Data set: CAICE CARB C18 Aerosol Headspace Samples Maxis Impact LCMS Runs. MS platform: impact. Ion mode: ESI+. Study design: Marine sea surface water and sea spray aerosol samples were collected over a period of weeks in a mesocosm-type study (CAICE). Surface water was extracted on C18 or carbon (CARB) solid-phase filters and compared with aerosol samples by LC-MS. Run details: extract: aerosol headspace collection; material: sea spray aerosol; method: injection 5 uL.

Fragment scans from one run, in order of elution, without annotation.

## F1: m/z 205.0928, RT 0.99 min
{"mz_array": [159.092, 187.088, 132.069, 131.061, 160.096, 145.076, 188.091, 133.073, 119.059], "intensity_array": [999, 406, 289, 203, 120, 62, 43, 40, 36]}

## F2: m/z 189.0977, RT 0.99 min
{"mz_array": [132.067, 131.061, 145.076, 119.061, 173.108, 146.083, 159.090, 104.050, 133.074, 160.095], "intensity_array": [999, 600, 510, 318, 181, 134, 108, 102, 65, 64]}

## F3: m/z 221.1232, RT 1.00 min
{"mz_array": [173.108, 185.110, 132.069, 203.118, 145.076, 172.101, 170.087, 183.090, 156.073, 146.081], "intensity_array": [999, 739, 731, 648, 603, 485, 463, 394, 348, 335]}

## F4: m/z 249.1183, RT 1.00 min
{"mz_array": [185.109, 213.103, 170.085, 186.113, 171.090, 231.113, 169.080, 214.106, 232.114, 172.095], "intensity_array": [999, 781, 705, 336, 244, 195, 133, 132, 110, 98]}

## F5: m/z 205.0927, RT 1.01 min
{"mz_array": [159.093, 187.088, 132.068, 131.060, 160.096, 188.091, 133.076, 145.075, 119.060, 118.064], "intensity_array": [999, 505, 328, 271, 161, 75, 52, 43, 38, 36]}

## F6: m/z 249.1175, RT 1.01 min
{"mz_array": [185.109, 213.104, 170.086, 231.115, 171.089, 186.112, 214.111, 169.077, 132.069, 145.080], "intensity_array": [999, 476, 471, 196, 194, 190, 88, 76, 75, 56]}

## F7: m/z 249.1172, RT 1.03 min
{"mz_array": [185.108, 170.085, 213.104, 186.112, 231.117, 214.102, 169.077, 198.079, 173.961, 131.061], "intensity_array": [999, 400, 344, 237, 174, 132, 113, 99, 95, 79]}

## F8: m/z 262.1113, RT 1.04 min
{"mz_array": [173.071, 98.975, 191.082, 131.060, 192.086, 145.074, 159.086, 163.029, 227.126, 132.069], "intensity_array": [999, 687, 626, 393, 184, 150, 147, 140, 137, 105]}

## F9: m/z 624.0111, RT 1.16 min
{"mz_array": [622.030, 540.007, 477.990, 558.019], "intensity_array": [999, 115, 57, 39]}

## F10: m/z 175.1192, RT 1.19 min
{"mz_array": [132.069, 131.062, 159.094, 98.973, 133.075, 119.061, 160.105, 145.077, 173.108, 92.047], "intensity_array": [999, 448, 340, 275, 223, 185, 167, 136, 134, 110]}

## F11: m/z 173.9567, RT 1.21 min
{"mz_array": [132.069, 131.061, 98.975, 145.078, 142.954, 119.082, 123.122, 47.948, 119.062, 123.016], "intensity_array": [999, 250, 108, 100, 89, 79, 72, 69, 63, 61]}

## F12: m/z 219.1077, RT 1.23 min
{"mz_array": [160.100, 133.076, 119.061, 159.092, 120.061, 98.974, 175.124, 132.071, 134.082, 161.124], "intensity_array": [999, 737, 582, 459, 235, 188, 154, 120, 118, 118]}

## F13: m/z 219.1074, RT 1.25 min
{"mz_array": [133.077, 160.100, 119.060, 159.092, 98.973, 145.075, 132.069, 175.125, 161.104, 158.097], "intensity_array": [999, 889, 791, 668, 190, 175, 160, 154, 140, 130]}

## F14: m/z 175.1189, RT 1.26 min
{"mz_array": [132.068, 145.077, 131.061, 133.074, 98.974, 159.094, 132.961, 119.063, 146.088, 173.109], "intensity_array": [999, 418, 364, 180, 135, 123, 120, 118, 114, 109]}

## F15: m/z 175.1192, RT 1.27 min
{"mz_array": [132.069, 175.123, 131.062, 119.057, 98.974, 145.076, 133.076, 173.110, 146.089, 159.092], "intensity_array": [999, 755, 217, 195, 192, 185, 165, 157, 140, 86]}

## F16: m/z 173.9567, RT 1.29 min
{"mz_array": [132.068, 131.058, 145.075, 133.074, 98.971, 146.082, 132.958, 131.949, 158.119, 113.955], "intensity_array": [999, 419, 229, 198, 192, 102, 98, 82, 79, 77]}

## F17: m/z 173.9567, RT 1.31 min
{"mz_array": [132.068, 131.058, 145.083, 158.081, 146.085, 133.076, 117.060, 119.064, 131.945, 131.098], "intensity_array": [999, 294, 172, 152, 150, 111, 102, 100, 96, 94]}

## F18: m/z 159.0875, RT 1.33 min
{"mz_array": [145.077, 146.086, 131.060, 132.069, 119.063, 133.067, 118.049, 64.011, 98.973, 145.103], "intensity_array": [999, 409, 340, 216, 129, 92, 80, 76, 73, 70]}

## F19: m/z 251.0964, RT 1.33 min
{"mz_array": [131.060, 132.063, 185.108, 132.963, 213.107, 203.115, 104.047, 231.115, 152.058, 142.954], "intensity_array": [999, 143, 130, 77, 73, 72, 68, 67, 51, 50]}

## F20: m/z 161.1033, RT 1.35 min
{"mz_array": [145.077, 146.084, 119.060, 147.085, 132.069], "intensity_array": [999, 408, 109, 44, 39]}

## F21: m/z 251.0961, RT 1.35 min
{"mz_array": [131.061, 104.048, 132.063, 132.956, 185.933, 170.926, 249.067, 186.115, 125.913, 148.028], "intensity_array": [999, 173, 137, 108, 100, 81, 81, 64, 61, 61]}

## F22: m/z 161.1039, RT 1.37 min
{"mz_array": [145.077, 146.084, 119.060, 147.088], "intensity_array": [999, 390, 87, 35]}

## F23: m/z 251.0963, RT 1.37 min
{"mz_array": [131.062, 104.047, 185.111, 145.079, 132.064, 185.933, 171.100, 191.985, 188.123, 160.098], "intensity_array": [999, 249, 244, 195, 187, 163, 136, 136, 131, 128]}

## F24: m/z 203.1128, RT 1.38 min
{"mz_array": [145.076, 119.063, 131.058, 133.077, 145.003, 143.953, 104.954, 125.985, 146.075, 159.088], "intensity_array": [999, 199, 190, 160, 155, 141, 125, 123, 123, 118]}

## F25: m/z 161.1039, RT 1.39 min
{"mz_array": [145.077, 146.084, 161.108, 119.061, 132.067], "intensity_array": [999, 510, 347, 158, 35]}

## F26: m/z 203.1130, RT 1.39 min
{"mz_array": [145.077, 146.081, 170.081, 119.060, 163.019, 201.137, 121.005, 118.069, 161.033, 79.095], "intensity_array": [999, 243, 150, 139, 86, 68, 65, 63, 62, 61]}

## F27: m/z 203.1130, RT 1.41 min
{"mz_array": [145.077, 146.081, 119.060, 157.078, 133.077, 147.088, 188.098, 145.003, 186.056, 159.092], "intensity_array": [999, 289, 120, 50, 49, 42, 40, 38, 35, 33]}

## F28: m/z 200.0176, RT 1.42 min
{"mz_array": [145.077, 98.975, 176.979, 149.058, 92.053, 151.979, 177.016, 177.973, 116.982, 131.037], "intensity_array": [999, 361, 208, 135, 131, 127, 122, 118, 116, 116]}

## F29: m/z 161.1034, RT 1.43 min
{"mz_array": [145.077, 146.084, 132.068, 119.060, 131.060, 118.054, 128.027, 143.058, 118.070, 104.991], "intensity_array": [999, 489, 204, 176, 116, 84, 53, 46, 45, 43]}

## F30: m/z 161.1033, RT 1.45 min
{"mz_array": [145.076, 146.083, 132.068, 161.107, 131.063, 119.059, 137.027, 145.005, 147.086, 134.082], "intensity_array": [999, 843, 693, 666, 279, 181, 131, 131, 131, 102]}

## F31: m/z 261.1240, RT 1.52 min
{"mz_array": [98.976, 116.986, 140.000, 191.127, 166.094, 159.091, 56.997, 184.097, 198.989, 214.984], "intensity_array": [999, 204, 147, 147, 144, 139, 137, 134, 132, 132]}

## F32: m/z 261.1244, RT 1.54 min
{"mz_array": [98.974, 158.996, 145.074, 245.142, 224.991, 92.053, 131.946, 132.962, 200.977, 102.995], "intensity_array": [999, 446, 295, 233, 182, 173, 167, 162, 159, 156]}

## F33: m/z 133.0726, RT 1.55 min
{"mz_array": [131.063, 67.970, 118.052, 92.048, 106.063], "intensity_array": [999, 929, 666, 649, 596]}

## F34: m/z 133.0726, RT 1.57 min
{"mz_array": [92.046, 131.057, 118.054, 93.050, 121.837, 96.861], "intensity_array": [999, 716, 258, 237, 134, 103]}

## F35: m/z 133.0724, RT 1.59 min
{"mz_array": [92.051, 118.055, 110.891, 131.078, 119.052, 131.070, 93.050, 119.069, 115.944, 115.012], "intensity_array": [999, 500, 382, 365, 275, 247, 225, 196, 185, 180]}

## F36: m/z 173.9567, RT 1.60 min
{"mz_array": [132.069, 131.062, 145.077, 133.073, 119.062, 158.082, 125.134, 164.129, 157.074, 92.045], "intensity_array": [999, 402, 161, 143, 130, 116, 84, 80, 76, 72]}

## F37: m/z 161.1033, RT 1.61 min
{"mz_array": [132.069, 131.061, 145.076, 146.086, 119.060, 133.072, 98.979, 132.010, 134.074, 67.944], "intensity_array": [999, 370, 351, 209, 183, 126, 83, 83, 83, 77]}

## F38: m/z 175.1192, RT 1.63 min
{"mz_array": [132.068, 131.061, 104.051, 145.079, 159.093, 98.973, 119.060, 157.073, 146.088, 132.951], "intensity_array": [999, 466, 127, 124, 84, 82, 80, 67, 63, 53]}

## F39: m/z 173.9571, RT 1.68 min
{"mz_array": [132.068, 131.060, 145.074, 133.069, 159.090, 132.958, 172.098, 118.058, 131.082, 98.973], "intensity_array": [999, 430, 252, 141, 137, 122, 113, 111, 111, 104]}

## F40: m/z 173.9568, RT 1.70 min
{"mz_array": [132.069, 131.060, 145.077, 158.081, 140.963, 92.049, 146.084, 114.948, 119.063, 157.071], "intensity_array": [999, 530, 209, 121, 101, 85, 85, 82, 80, 80]}

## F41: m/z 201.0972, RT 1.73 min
{"mz_array": [98.974, 132.067, 145.076, 157.977, 174.110, 88.939, 158.968, 129.042, 144.957, 173.108], "intensity_array": [999, 306, 235, 225, 209, 155, 153, 136, 131, 131]}

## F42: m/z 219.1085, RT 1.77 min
{"mz_array": [173.109, 132.069, 201.104, 131.061, 145.077, 174.112, 158.085, 159.092, 133.072, 157.076], "intensity_array": [999, 509, 422, 321, 134, 87, 77, 73, 59, 40]}

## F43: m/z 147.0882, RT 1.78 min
{"mz_array": [132.068, 147.092, 131.061, 133.073, 119.059], "intensity_array": [999, 460, 392, 103, 102]}

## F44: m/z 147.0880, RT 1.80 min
{"mz_array": [132.068, 131.061, 133.072, 119.061, 120.063, 104.049, 92.046, 145.070, 92.084], "intensity_array": [999, 559, 116, 69, 59, 46, 42, 42, 32]}

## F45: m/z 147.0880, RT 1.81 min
{"mz_array": [132.069, 131.060, 119.059, 133.072, 92.049], "intensity_array": [999, 377, 147, 122, 49]}

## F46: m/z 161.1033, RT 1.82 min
{"mz_array": [132.069, 131.060, 133.074, 146.082, 132.141, 145.077, 119.060, 158.860, 80.063, 92.005], "intensity_array": [999, 393, 196, 149, 92, 84, 68, 61, 60, 59]}

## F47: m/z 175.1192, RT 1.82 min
{"mz_array": [132.069, 131.061, 145.076, 159.089, 119.059, 98.973, 140.960, 104.056, 157.078, 133.074], "intensity_array": [999, 239, 166, 138, 135, 121, 90, 80, 79, 73]}

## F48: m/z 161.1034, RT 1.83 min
{"mz_array": [132.069, 161.107, 131.062, 119.061, 133.070, 145.076, 146.086, 69.012, 90.109, 120.065], "intensity_array": [999, 532, 313, 127, 127, 63, 55, 48, 47, 47]}

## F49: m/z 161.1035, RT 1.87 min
{"mz_array": [132.069, 131.062, 161.107, 119.061, 145.075, 133.075, 110.086, 146.130, 76.985, 152.971], "intensity_array": [999, 407, 346, 172, 167, 98, 84, 66, 63, 62]}

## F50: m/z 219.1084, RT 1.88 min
{"mz_array": [173.108, 201.100, 98.973, 145.078, 133.075, 132.069, 119.061, 147.095, 202.102, 157.077], "intensity_array": [999, 744, 568, 509, 351, 311, 300, 257, 236, 198]}

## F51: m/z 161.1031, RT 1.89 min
{"mz_array": [132.069, 131.062, 145.077, 149.000, 121.006, 119.060, 130.064, 118.063, 100.981, 57.903], "intensity_array": [999, 368, 176, 83, 81, 78, 78, 77, 75, 74]}

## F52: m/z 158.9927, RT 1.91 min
{"mz_array": [132.068, 131.061, 146.079, 145.072, 88.124, 71.994, 132.045, 129.070, 118.060, 98.978], "intensity_array": [999, 744, 233, 191, 146, 139, 129, 107, 104, 102]}

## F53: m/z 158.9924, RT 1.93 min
{"mz_array": [132.068, 131.061, 98.972, 146.085, 145.075, 133.074, 82.011, 116.988, 118.055, 125.960], "intensity_array": [999, 340, 187, 126, 119, 117, 101, 99, 97, 95]}

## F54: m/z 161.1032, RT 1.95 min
{"mz_array": [132.069, 131.061, 145.077, 133.071, 119.058, 131.089, 104.051, 102.993, 146.086, 121.000], "intensity_array": [999, 714, 255, 218, 163, 115, 113, 111, 102, 98]}

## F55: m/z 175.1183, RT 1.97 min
{"mz_array": [132.069, 131.062, 133.075, 159.090, 98.974, 145.075, 146.086, 134.073, 92.045, 144.955], "intensity_array": [999, 196, 153, 119, 107, 85, 73, 57, 53, 53]}

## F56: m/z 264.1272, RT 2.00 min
{"mz_array": [131.060, 193.100, 104.048, 245.134, 132.064, 163.023, 145.008, 132.960, 102.971, 133.070], "intensity_array": [999, 348, 258, 218, 205, 200, 185, 153, 145, 143]}

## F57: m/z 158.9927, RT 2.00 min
{"mz_array": [132.069, 131.062, 133.073, 105.034, 146.082, 136.959, 98.973, 119.061, 101.965, 116.987], "intensity_array": [999, 681, 161, 148, 137, 129, 118, 118, 110, 93]}

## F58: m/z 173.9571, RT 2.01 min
{"mz_array": [132.069, 131.059, 119.059, 145.075, 130.971, 133.074, 163.046, 158.083, 60.962, 168.964], "intensity_array": [999, 272, 250, 168, 122, 100, 74, 73, 67, 67]}

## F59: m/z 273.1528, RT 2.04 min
{"mz_array": [132.960, 173.962, 133.075, 191.970, 142.955, 146.089, 256.147, 129.976, 154.940, 192.975], "intensity_array": [999, 596, 328, 295, 242, 199, 146, 136, 134, 126]}

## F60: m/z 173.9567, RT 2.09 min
{"mz_array": [132.069, 131.060, 145.077, 132.960, 133.072, 146.085, 114.944, 131.985, 98.975, 98.006], "intensity_array": [999, 487, 224, 190, 152, 114, 108, 80, 72, 71]}

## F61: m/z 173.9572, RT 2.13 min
{"mz_array": [132.068, 131.061, 145.077, 133.069, 146.081, 120.074, 83.083, 107.059, 92.053, 145.104], "intensity_array": [999, 265, 144, 97, 89, 64, 50, 50, 48, 48]}

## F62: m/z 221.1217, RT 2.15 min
{"mz_array": [145.077, 132.068, 173.106, 98.975, 92.045, 146.089, 131.058, 174.115, 87.911, 119.082], "intensity_array": [999, 296, 256, 234, 150, 150, 118, 110, 107, 93]}

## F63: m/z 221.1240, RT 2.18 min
{"mz_array": [145.077, 131.055, 98.975, 117.068, 118.944, 133.962, 179.067, 99.978, 119.063, 145.046], "intensity_array": [999, 289, 230, 142, 135, 133, 124, 117, 117, 117]}

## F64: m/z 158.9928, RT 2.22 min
{"mz_array": [132.068, 131.060, 98.973, 145.073, 131.082, 118.970, 119.057, 146.082, 116.954, 132.031], "intensity_array": [999, 925, 306, 289, 165, 148, 145, 141, 138, 138]}

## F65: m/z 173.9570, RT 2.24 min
{"mz_array": [132.069, 131.062, 145.077, 146.082, 119.059, 133.071, 157.076, 159.093, 158.080, 132.960], "intensity_array": [999, 454, 428, 240, 222, 199, 156, 155, 115, 111]}

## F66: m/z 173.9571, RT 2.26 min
{"mz_array": [132.068, 145.075, 131.061, 133.069, 98.975, 159.088, 132.958, 146.084, 160.100, 119.059], "intensity_array": [999, 280, 195, 166, 149, 128, 115, 111, 106, 99]}

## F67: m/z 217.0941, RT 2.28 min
{"mz_array": [132.957, 98.975, 149.960, 114.950, 142.954, 150.966, 119.064, 90.947, 183.089, 177.104], "intensity_array": [999, 573, 346, 335, 311, 214, 163, 150, 147, 142]}

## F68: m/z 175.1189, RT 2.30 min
{"mz_array": [132.068, 131.060, 145.077, 159.097, 98.974, 133.073, 158.083, 173.109, 146.090, 119.060], "intensity_array": [999, 371, 317, 146, 134, 115, 80, 67, 66, 62]}

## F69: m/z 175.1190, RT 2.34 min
{"mz_array": [132.069, 131.061, 145.076, 133.076, 146.083, 159.095, 132.958, 134.075, 86.990, 99.915], "intensity_array": [999, 384, 165, 131, 125, 99, 78, 59, 53, 48]}

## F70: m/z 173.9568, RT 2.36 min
{"mz_array": [132.068, 131.061, 145.076, 158.084, 157.082, 119.058, 117.059, 133.074, 98.975, 146.084], "intensity_array": [999, 379, 129, 117, 106, 92, 89, 89, 88, 63]}

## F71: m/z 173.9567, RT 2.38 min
{"mz_array": [132.069, 145.077, 131.061, 158.084, 133.070, 146.082, 119.060, 59.944, 59.913, 172.106], "intensity_array": [999, 196, 159, 118, 75, 75, 67, 63, 50, 49]}

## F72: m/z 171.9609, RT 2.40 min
{"mz_array": [145.077, 146.084, 132.069, 131.061, 132.963, 164.058, 147.100, 119.064, 138.973, 150.046], "intensity_array": [999, 560, 486, 327, 137, 130, 128, 118, 113, 111]}

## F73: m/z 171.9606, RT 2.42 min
{"mz_array": [145.077, 146.086, 132.067, 131.061, 145.120, 119.062, 115.905], "intensity_array": [999, 406, 191, 63, 33, 32, 31]}

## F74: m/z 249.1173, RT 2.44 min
{"mz_array": [175.125, 158.083, 132.068, 213.103, 176.125, 131.060, 231.116, 133.070, 169.077, 157.077], "intensity_array": [999, 333, 329, 319, 201, 171, 126, 108, 108, 107]}

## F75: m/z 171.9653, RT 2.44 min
{"mz_array": [145.077, 132.069, 146.084, 157.091, 65.935, 118.063, 147.089, 114.946, 132.963, 140.824], "intensity_array": [999, 524, 436, 146, 121, 107, 92, 88, 82, 82]}

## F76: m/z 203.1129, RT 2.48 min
{"mz_array": [173.108, 158.085, 157.077, 119.062, 132.066, 174.111, 170.082, 156.072, 187.123, 145.080], "intensity_array": [999, 769, 705, 560, 360, 313, 242, 230, 230, 228]}

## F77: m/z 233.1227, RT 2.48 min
{"mz_array": [185.110, 203.116, 173.109, 187.086, 183.093, 145.078, 132.069, 184.094, 131.061, 170.085], "intensity_array": [999, 654, 608, 527, 521, 331, 329, 312, 285, 279]}

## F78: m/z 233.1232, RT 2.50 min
{"mz_array": [185.109, 215.119, 173.106, 132.068, 131.060, 145.079, 146.085, 187.088, 203.120, 170.079], "intensity_array": [999, 934, 860, 850, 823, 745, 638, 578, 573, 500]}

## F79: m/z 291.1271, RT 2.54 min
{"mz_array": [203.119, 145.076, 204.123, 231.115, 146.083, 185.109, 255.155, 213.136, 123.080, 256.151], "intensity_array": [999, 346, 147, 109, 54, 47, 38, 38, 36, 31]}

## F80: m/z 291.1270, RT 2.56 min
{"mz_array": [203.119, 255.150, 145.076, 204.122, 273.161, 133.074, 213.141, 131.061, 231.116, 256.149], "intensity_array": [999, 329, 289, 280, 130, 126, 126, 114, 101, 99]}

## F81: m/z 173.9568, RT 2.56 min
{"mz_array": [132.068, 131.062, 145.078, 133.074, 146.085, 119.058, 123.845, 160.093, 143.055, 132.981], "intensity_array": [999, 315, 158, 128, 100, 91, 61, 61, 59, 57]}

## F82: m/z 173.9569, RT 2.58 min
{"mz_array": [132.069, 131.061, 145.077, 146.084, 133.075, 119.064, 55.905, 134.077, 158.088, 104.046], "intensity_array": [999, 278, 257, 227, 119, 100, 63, 63, 63, 56]}

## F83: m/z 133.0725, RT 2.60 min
{"mz_array": [133.076, 92.051, 131.059, 107.075, 86.866, 130.973, 118.970, 90.044, 118.058, 54.081], "intensity_array": [999, 118, 92, 60, 55, 51, 44, 42, 37, 29]}

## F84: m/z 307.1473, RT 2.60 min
{"mz_array": [189.103, 118.055, 145.076, 176.098, 161.072, 146.078, 287.171, 163.087, 217.133, 175.086], "intensity_array": [999, 653, 618, 507, 255, 179, 161, 155, 140, 128]}

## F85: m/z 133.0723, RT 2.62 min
{"mz_array": [92.049, 131.057, 118.055, 104.050, 93.056, 105.055, 105.146], "intensity_array": [999, 893, 561, 339, 286, 269, 245]}

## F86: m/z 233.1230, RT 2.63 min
{"mz_array": [215.119, 187.123, 132.068, 131.059, 173.108, 145.080, 142.954, 188.129, 133.076, 172.102], "intensity_array": [999, 901, 342, 322, 174, 145, 103, 102, 89, 89]}

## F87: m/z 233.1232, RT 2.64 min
{"mz_array": [187.125, 215.120, 132.068, 131.061, 145.076, 172.100, 173.108, 132.959, 188.130, 171.089], "intensity_array": [999, 759, 676, 517, 220, 165, 136, 130, 85, 77]}

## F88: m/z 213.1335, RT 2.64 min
{"mz_array": [132.958, 142.953, 114.946, 149.960, 181.088, 133.958, 150.971, 173.963, 109.064, 132.066], "intensity_array": [999, 756, 448, 357, 298, 288, 288, 277, 264, 243]}

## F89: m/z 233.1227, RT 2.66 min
{"mz_array": [132.069, 187.126, 215.120, 131.061, 145.076, 133.070, 216.125, 159.091, 188.131, 173.109], "intensity_array": [999, 901, 667, 460, 239, 141, 124, 99, 88, 83]}

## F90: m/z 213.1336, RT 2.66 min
{"mz_array": [132.958, 142.954, 150.969, 122.099, 114.946, 169.048, 119.062, 130.965, 149.960, 183.096], "intensity_array": [999, 546, 311, 264, 248, 248, 237, 229, 224, 224]}

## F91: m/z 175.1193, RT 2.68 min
{"mz_array": [132.069, 131.061, 133.074, 145.077, 119.060], "intensity_array": [999, 305, 129, 39, 31]}

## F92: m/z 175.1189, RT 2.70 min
{"mz_array": [132.069, 131.061, 133.075, 145.076], "intensity_array": [999, 219, 159, 118]}

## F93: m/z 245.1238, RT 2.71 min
{"mz_array": [175.125, 132.068, 176.129, 145.075, 133.075, 203.122, 185.107, 119.060, 131.062, 201.143], "intensity_array": [999, 206, 138, 53, 53, 40, 37, 35, 35, 33]}

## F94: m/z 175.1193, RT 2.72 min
{"mz_array": [132.069, 131.061, 145.077, 133.072, 119.061, 146.084], "intensity_array": [999, 238, 90, 77, 42, 32]}

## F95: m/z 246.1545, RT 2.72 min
{"mz_array": [175.124, 132.069, 199.125, 133.076, 176.127, 203.118, 145.079, 229.138, 146.083, 169.076], "intensity_array": [999, 360, 159, 122, 112, 81, 73, 64, 56, 56]}

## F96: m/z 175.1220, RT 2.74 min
{"mz_array": [132.071, 175.126, 131.062, 145.077, 133.073, 119.061, 146.083], "intensity_array": [999, 836, 502, 247, 179, 99, 55]}

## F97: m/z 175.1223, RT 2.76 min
{"mz_array": [132.070, 175.126, 131.062, 145.077, 133.073, 119.061, 146.083], "intensity_array": [999, 836, 532, 273, 199, 128, 56]}

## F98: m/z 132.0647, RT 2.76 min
{"mz_array": [132.068, 104.049, 92.049, 107.032, 56.978, 118.972, 90.038, 105.052, 102.037, 118.052], "intensity_array": [999, 527, 340, 231, 215, 215, 190, 167, 138, 138]}

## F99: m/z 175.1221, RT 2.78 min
{"mz_array": [132.070, 175.126, 131.062, 145.077, 133.073, 119.061, 146.084], "intensity_array": [999, 832, 484, 233, 167, 106, 47]}

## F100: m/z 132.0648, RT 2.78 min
{"mz_array": [92.050, 132.064, 104.049, 130.051, 110.151, 116.049, 97.042, 118.053, 116.122, 65.935], "intensity_array": [999, 859, 507, 254, 233, 233, 228, 228, 192, 176]}

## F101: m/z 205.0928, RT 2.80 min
{"mz_array": [145.076, 133.077, 187.090, 146.083, 159.090, 145.004, 132.068, 203.120, 160.082, 104.058], "intensity_array": [999, 604, 219, 209, 197, 186, 162, 136, 132, 129]}

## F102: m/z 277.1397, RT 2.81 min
{"mz_array": [145.078, 159.092, 133.077, 146.083, 142.958, 262.126, 134.079, 173.962, 158.996, 132.068], "intensity_array": [999, 381, 185, 176, 92, 84, 79, 77, 76, 65]}

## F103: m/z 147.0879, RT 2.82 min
{"mz_array": [132.069, 131.060, 133.071, 119.060, 145.076, 92.048, 104.052], "intensity_array": [999, 376, 173, 146, 129, 93, 83]}

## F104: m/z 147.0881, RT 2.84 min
{"mz_array": [132.069, 131.060, 119.061, 133.071, 120.062, 132.990, 104.048, 145.074], "intensity_array": [999, 536, 236, 78, 47, 47, 45, 36]}

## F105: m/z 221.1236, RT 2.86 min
{"mz_array": [131.061, 104.049, 132.064], "intensity_array": [999, 117, 104]}

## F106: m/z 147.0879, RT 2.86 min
{"mz_array": [132.069, 131.061, 119.060, 133.069, 145.092, 104.049], "intensity_array": [999, 536, 83, 61, 38, 35]}

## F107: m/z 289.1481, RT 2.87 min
{"mz_array": [243.149, 133.076, 203.121, 132.071, 145.078, 185.110, 172.099, 201.142, 244.152, 171.095], "intensity_array": [999, 314, 295, 253, 235, 221, 190, 177, 161, 148]}

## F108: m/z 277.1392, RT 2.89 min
{"mz_array": [133.077, 262.121, 149.112, 189.140, 134.073, 132.957, 191.977, 159.092, 145.075, 255.038], "intensity_array": [999, 589, 403, 327, 320, 302, 294, 280, 247, 229]}

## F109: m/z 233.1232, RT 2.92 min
{"mz_array": [173.108, 132.068, 201.102, 131.061, 187.122, 174.116, 119.061, 158.086, 159.093, 147.094], "intensity_array": [999, 754, 425, 403, 299, 257, 217, 217, 184, 182]}

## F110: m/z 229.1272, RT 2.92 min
{"mz_array": [147.093, 211.121, 212.109, 158.095, 198.089, 213.103, 214.120, 131.084, 185.111, 197.089], "intensity_array": [999, 788, 612, 563, 549, 485, 415, 401, 401, 401]}

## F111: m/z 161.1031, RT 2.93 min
{"mz_array": [132.069, 131.061, 143.062, 102.034, 104.045, 133.067, 145.078, 119.063, 117.055, 145.041], "intensity_array": [999, 455, 416, 159, 119, 106, 102, 100, 99, 93]}

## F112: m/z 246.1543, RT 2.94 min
{"mz_array": [186.104, 228.150, 145.077, 227.154, 185.108, 187.117, 132.066, 133.072, 131.950, 172.092], "intensity_array": [999, 498, 436, 413, 335, 329, 286, 277, 260, 260]}

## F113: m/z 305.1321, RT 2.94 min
{"mz_array": [171.093, 156.068, 187.085, 212.082, 172.099, 172.063, 303.184, 235.099, 145.075, 174.085], "intensity_array": [999, 319, 249, 232, 218, 190, 188, 184, 167, 160]}

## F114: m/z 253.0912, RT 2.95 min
{"mz_array": [207.094, 206.085, 235.090, 135.043, 191.975, 142.953, 186.943, 114.945, 131.948, 104.995], "intensity_array": [999, 326, 303, 296, 240, 231, 213, 152, 148, 131]}

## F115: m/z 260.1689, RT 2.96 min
{"mz_array": [243.151, 215.154, 132.069, 98.975, 145.077, 131.061, 244.152, 216.157, 133.075, 171.091], "intensity_array": [999, 364, 262, 190, 177, 157, 125, 100, 55, 46]}

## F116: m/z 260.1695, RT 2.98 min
{"mz_array": [243.150, 132.068, 215.154, 145.076, 244.152, 98.974, 131.064, 133.076, 216.162, 146.084], "intensity_array": [999, 430, 351, 271, 263, 244, 234, 112, 87, 80]}

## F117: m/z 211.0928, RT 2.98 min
{"mz_array": [184.088, 194.073, 167.061, 195.079, 185.091, 140.050, 143.059, 170.070, 119.056, 153.047], "intensity_array": [999, 699, 519, 404, 229, 184, 175, 175, 123, 110]}

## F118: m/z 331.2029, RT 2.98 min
{"mz_array": [243.153, 260.176, 261.179, 244.158, 131.055, 216.162, 132.065, 252.876, 149.057, 244.188], "intensity_array": [999, 771, 221, 215, 125, 109, 103, 78, 72, 71]}
